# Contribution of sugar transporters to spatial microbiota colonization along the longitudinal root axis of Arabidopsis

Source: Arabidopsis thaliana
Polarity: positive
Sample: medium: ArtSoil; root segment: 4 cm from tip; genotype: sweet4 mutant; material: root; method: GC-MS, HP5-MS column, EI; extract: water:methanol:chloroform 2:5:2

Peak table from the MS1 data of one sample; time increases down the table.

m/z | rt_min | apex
505.1 | 19.13 | 8.5e3
265.0 | 19.13 | 5.8e3
399.0 | 19.13 | 3.9e3
460.9 | 19.13 | 3.2e3
577.2 | 19.13 | 2.7e3
248.9 | 19.13 | 2.0e3
280.1 | 19.13 | 2.0e3
459.0 | 19.13 | 2.0e3
399.9 | 19.13 | 1.8e3
145.0 | 19.13 | 3.3e3
403.0 | 19.13 | 2.7e3
206.1 | 19.13 | 2.2e3
413.0 | 19.13 | 1.8e3
91.1 | 19.24 | 8.2e3
129.0 | 19.24 | 6.9e3
206.1 | 19.24 | 4.7e3
361.1 | 19.27 | 3.3e3
219.0 | 19.28 | 2.0e3
206.1 | 19.31 | 6.6e3
91.0 | 19.32 | 1.2e4
129.0 | 19.32 | 9.9e3
371.3 | 19.33 | 8.5e3
71.1 | 19.33 | 2.6e3
203.0 | 19.33 | 2.6e3
239.2 | 19.33 | 2.3e3
97.0 | 19.33 | 1.7e3
91.0 | 19.41 | 5.1e3
206.1 | 19.42 | 3.1e3
267.0 | 19.45 | 2.0e3
361.1 | 19.46 | 4.0e3
254.0 | 19.46 | 1.7e3
179.0 | 19.49 | 1.9e3
128.0 | 19.51 | 5.0e3
221.0 | 19.51 | 3.4e3
346.2 | 19.51 | 2.7e3
283.1 | 19.51 | 2.3e3
156.0 | 19.51 | 2.3e3
214.1 | 19.51 | 2.3e3
84.0 | 19.51 | 1.9e3
246.1 | 19.51 | 1.5e4
232.1 | 19.51 | 1.2e4
345.2 | 19.51 | 6.7e3
219.1 | 19.51 | 6.5e3
129.0 | 19.51 | 5.8e3
373.2 | 19.51 | 4.6e3
355.2 | 19.51 | 4.1e3
142.1 | 19.51 | 4.0e3
273.1 | 19.51 | 3.9e3
260.1 | 19.51 | 3.8e3
70.1 | 19.51 | 3.6e3
258.1 | 19.51 | 3.3e3
116.0 | 19.51 | 3.1e3
68.0 | 19.51 | 2.9e3
157.1 | 19.51 | 2.9e3
100.0 | 19.51 | 2.8e3
220.1 | 19.51 | 2.6e3
102.0 | 19.51 | 2.5e3
212.1 | 19.51 | 2.4e3
158.0 | 19.51 | 2.4e3
374.2 | 19.51 | 2.2e3
244.0 | 19.51 | 2.1e3
192.0 | 19.51 | 2.0e3
375.1 | 19.51 | 2.0e3
182.0 | 19.51 | 1.9e3
241.1 | 19.51 | 1.9e3
216.0 | 19.51 | 1.9e3
200.0 | 19.51 | 1.7e3
445.2 | 19.51 | 2.5e3
82.0 | 19.51 | 2.1e3
114.0 | 19.51 | 2.1e3
202.0 | 19.51 | 1.7e3
172.0 | 19.51 | 1.7e3
143.0 | 19.52 | 2.2e3
316.1 | 19.53 | 2.1e3
117.0 | 19.58 | 7.7e3
397.3 | 19.58 | 4.8e3
132.0 | 19.58 | 4.5e3
145.0 | 19.58 | 3.0e3
204.1 | 19.66 | 8.2e3
154.0 | 19.95 | 2.0e3
184.0 | 19.95 | 1.9e3
114.0 | 19.95 | 1.7e3
347.1 | 19.95 | 9.4e3
183.0 | 19.95 | 8.1e3
109.0 | 19.95 | 5.5e3
89.0 | 19.95 | 5.1e3
116.0 | 19.95 | 4.7e3
156.0 | 19.95 | 4.2e3
87.0 | 19.95 | 3.9e3
181.0 | 19.95 | 3.3e3
139.0 | 19.95 | 3.1e3
151.0 | 19.95 | 2.9e3
99.0 | 19.95 | 2.8e3
277.1 | 19.95 | 2.4e3
165.0 | 19.95 | 1.9e3
305.1 | 19.96 | 1.6e4
203.1 | 19.96 | 1.5e4
321.2 | 19.96 | 1.3e4
215.1 | 19.96 | 1.3e4
291.1 | 19.96 | 1.3e4
